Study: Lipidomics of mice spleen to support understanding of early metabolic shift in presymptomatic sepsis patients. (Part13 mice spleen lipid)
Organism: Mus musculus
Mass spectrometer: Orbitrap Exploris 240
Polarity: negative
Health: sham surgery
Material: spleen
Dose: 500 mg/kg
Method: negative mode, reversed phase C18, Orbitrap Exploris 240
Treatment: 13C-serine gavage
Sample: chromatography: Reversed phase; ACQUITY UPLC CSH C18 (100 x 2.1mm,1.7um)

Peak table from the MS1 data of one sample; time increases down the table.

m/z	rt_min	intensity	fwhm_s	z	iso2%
649.130	3.27	7.8e5	4	1	-
598.130	3.27	6.1e5	3	1	45
693.034	3.27	5.6e5	4	1	42
607.137	3.27	5.0e5	4	1	38
683.006	3.27	3.6e5	4	1	78
1124.188	3.27	3.5e5	3	1	75
1127.187	3.27	3.2e5	3	-	-
678.061	3.27	2.7e5	4	1	-
748.047	3.27	2.5e5	4	1	35
730.039	3.27	2.4e5	4	1	69
625.030	3.27	2.3e5	4	1	79
719.091	3.27	1.5e5	3	-	-
956.299	3.27	1.4e5	3	-	-
880.263	3.27	1.3e5	3	-	-
220.814	3.27	1.2e5	5	-	-
606.140	3.27	1.2e5	3	-	-
696.110	3.27	1.2e5	3	1	-
507.121	3.27	1.1e5	5	-	-
227.492	3.27	1.1e5	5	-	-
695.976	3.27	9.9e4	3	-	-
695.111	3.28	1.6e5	3	-	-
881.264	3.28	1.3e5	2	-	-
738.017	3.29	2.0e5	3	-	-
746.046	3.29	2.0e5	5	-	-
745.048	3.29	1.5e5	11	-	-
740.014	3.29	1.0e5	2	-	-
850.054	3.29	9.7e4	3	-	-
736.016	3.30	2.7e5	5	-	-
263.889	3.30	1.1e5	30	-	-
210.950	3.31	5.3e5	32	-	-
341.049	3.31	2.7e5	30	-	-
299.002	3.31	2.4e5	31	-	-
255.822	3.31	1.7e5	30	-	-
492.109	3.31	1.5e5	30	-	-
256.955	3.32	4.5e5	33	-	-
221.842	3.32	3.9e5	30	-	-
502.138	3.32	1.9e5	31	-	-
217.866	3.32	1.6e5	27	-	-
229.874	3.32	1.4e5	31	-	-
494.106	3.32	1.3e5	14	-	-
215.868	3.33	2.3e5	27	-	-
261.892	3.33	1.8e5	11	-	-
731.066	3.33	1.5e5	3	1	62
219.845	3.34	6.0e5	31	-	-
717.105	3.34	1.9e5	3	1	47
785.092	3.36	2.0e5	3	1	-
797.962	3.36	1.8e5	4	1	47
787.067	3.36	1.7e5	3	1	67
795.963	3.36	1.6e5	4	1	-
671.098	3.36	1.3e5	4	-	-
805.992	3.36	1.1e5	4	1	94
672.099	3.36	1.0e5	3	1	33
204.974	3.39	1.0e5	29	-	-
621.111	3.42	5.3e5	4	1	34
630.007	3.42	2.6e5	4	1	88
640.036	3.42	2.0e5	4	-	-
581.140	3.43	1.3e5	5	1	-
642.033	3.43	1.2e5	4	-	-
734.016	3.44	3.1e5	5	1	-
754.072	3.44	1.3e5	6	1	-
657.138	3.45	7.3e5	3	1	35
567.088	3.45	7.1e5	3	1	35
203.087	3.45	4.7e5	3	-	-
1276.184	3.45	4.3e5	3	1	102
593.122	3.45	2.8e5	3	1	41
795.088	3.45	2.3e5	3	1	-
773.972	3.45	2.2e5	3	1	53
701.103	3.45	1.8e5	3	1	-
699.107	3.45	1.6e5	4	-	-
796.008	3.45	1.5e5	3	1	102
700.107	3.45	1.5e5	3	-	-
670.115	3.45	1.5e5	3	-	-
956.259	3.45	1.5e5	5	1	77
203.074	3.45	1.4e5	5	-	-
771.973	3.45	1.4e5	3	-	-
824.041	3.45	1.4e5	3	1	-
683.134	3.45	1.2e5	4	1	-
741.152	3.45	1.2e5	3	-	-
762.075	3.45	1.1e5	4	-	-
641.106	3.45	1.0e5	3	-	-
639.127	3.45	1.0e5	4	-	-
759.003	3.47	4.8e5	4	1	86
769.032	3.47	3.4e5	4	1	41
745.033	3.47	2.7e5	3	-	-
701.026	3.47	2.0e5	3	1	54
589.070	3.47	2.0e5	3	1	-
814.013	3.47	1.6e5	4	1	81
771.109	3.47	1.3e5	4	1	-
640.127	3.47	1.0e5	4	-	-
711.069	3.48	1.1e5	6	-	-
719.965	3.48	1.1e5	4	-	-
303.939	3.50	1.1e5	28	-	-
257.819	3.51	1.8e5	15	-	-
785.092	3.52	2.2e5	5	1	64
741.062	3.53	3.8e5	4	1	48
759.987	3.53	3.0e5	4	-	-
671.099	3.53	3.0e5	4	1	49
761.985	3.53	2.2e5	4	1	36
707.076	3.53	2.1e5	4	-	-
709.073	3.53	2.1e5	4	1	-
